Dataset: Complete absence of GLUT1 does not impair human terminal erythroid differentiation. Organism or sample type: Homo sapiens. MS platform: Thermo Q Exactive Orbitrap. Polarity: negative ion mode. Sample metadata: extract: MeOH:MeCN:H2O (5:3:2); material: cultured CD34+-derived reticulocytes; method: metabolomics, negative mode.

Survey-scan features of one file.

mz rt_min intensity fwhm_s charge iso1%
744.8962 0.69 5.9e3 2 - -
792.7541 0.69 5.6e3 5 - -
582.8872 0.69 5.4e3 3 - -
534.9042 0.69 5.3e3 5 - -
756.8212 0.69 4.7e3 2 - -
772.7958 0.70 7.6e3 3 - -
514.8590 0.71 1.7e4 5 - -
350.8930 0.71 1.0e4 5 - -
528.8750 0.71 1.0e4 4 - -
484.8701 0.72 5.0e4 5 - -
416.8828 0.72 4.4e4 7 - -
500.8437 0.72 1.7e4 6 - -
166.9926 0.72 1.0e4 22 - -
370.9557 0.72 1.0e4 7 - -
470.8914 0.72 9.8e3 8 - -
648.7936 0.72 9.3e3 6 - -
652.7942 0.72 8.8e3 4 - -
726.8097 0.72 8.6e3 6 - -
486.8664 0.72 7.8e3 8 - -
446.8715 0.72 7.8e3 6 - -
424.9279 0.72 7.7e3 9 - -
454.9168 0.72 7.2e3 8 - -
282.9059 0.72 7.1e3 5 - -
758.7572 0.72 6.9e3 5 - -
418.8797 0.72 6.9e3 6 - -
656.8628 0.72 6.8e3 6 - -
438.9432 0.72 5.7e3 8 - -
602.8916 0.72 5.6e3 4 - -
632.8196 0.72 5.5e3 5 - -
502.8424 0.72 4.6e3 4 - -
730.7959 0.72 3.3e3 3 - -
280.9080 0.72 4.1e4 7 - -
364.8690 0.72 9.3e3 7 - -
520.8885 0.72 8.7e3 10 - -
740.8228 0.72 6.8e3 5 - -
716.7815 0.72 6.4e3 4 - -
810.7703 0.72 5.3e3 4 - -
808.8117 0.72 4.7e3 5 - -
492.8125 0.72 4.0e3 5 - -
154.0609 0.72 3.6e3 7 - -
356.9402 0.73 1.7e4 9 - -
604.8498 0.73 1.1e4 7 - -
674.7959 0.73 1.1e4 6 - -
658.8223 0.73 1.1e4 7 - -
742.7836 0.73 8.4e3 5 - -
672.8353 0.73 8.0e3 5 - -
198.9443 0.73 6.5e3 5 - -
824.7846 0.73 4.9e3 4 - -
516.8172 0.73 4.7e3 3 - -
129.9614 0.73 4.7e3 9 - -
354.8615 0.73 4.2e3 10 - -
748.7300 0.73 3.8e3 4 - -
734.7513 0.73 3.7e3 4 - -
590.8345 0.74 1.8e4 6 - -
574.8605 0.74 1.4e4 7 - -
580.8056 0.74 1.1e4 6 - -
536.8625 0.74 1.1e4 9 - -
368.9401 0.74 1.0e4 13 - -
588.8760 0.74 9.7e3 6 - -
490.8990 0.74 8.8e3 7 - -
642.8484 0.74 8.6e3 5 - -
564.8315 0.74 7.9e3 7 - -
690.7702 0.74 7.6e3 6 - -
620.8236 0.74 7.4e3 8 - -
664.7676 0.74 7.4e3 8 - -
552.8365 0.74 7.2e3 8 - -
732.7549 0.74 6.3e3 4 - -
680.7416 0.74 5.7e3 4 - -
646.8017 0.74 5.5e3 7 - -
594.8215 0.74 5.2e3 6 - -
706.7482 0.74 4.9e3 4 - -
676.7931 0.74 4.8e3 5 - -
624.7812 0.74 4.4e3 5 - -
504.9148 0.74 4.3e3 6 - -
550.8784 0.74 4.2e3 7 - -
638.7600 0.74 3.6e3 3 - -
634.8149 0.74 2.8e3 5 - -
506.8729 0.75 2.0e4 7 - -
320.9006 0.75 1.9e4 8 - -
130.9562 0.75 1.5e4 13 - -
470.8333 0.75 1.1e4 7 - -
386.9296 0.75 1.0e4 9 - -
596.7800 0.75 9.1e3 5 - -
472.8491 0.75 8.0e3 4 - -
280.9202 0.75 7.6e3 8 - -
554.7935 0.75 6.3e3 6 - -
430.8730 0.75 6.0e3 5 - -
446.8466 0.75 5.9e3 6 - -
310.8718 0.75 5.7e3 7 - -
540.8186 0.75 5.1e3 8 - -
592.8308 0.75 4.9e3 8 - -
666.7644 0.75 4.4e3 5 - -
662.7753 0.75 4.2e3 4 - -
412.8834 0.75 4.1e3 6 - -
644.8436 0.75 3.8e3 3 - -
145.0969 0.75 3.7e3 7 - -
448.8430 0.75 3.1e3 3 - -
586.7526 0.75 2.9e3 4 - -
152.9769 0.76 4.4e4 13 - -
304.9267 0.76 4.0e4 8 - -
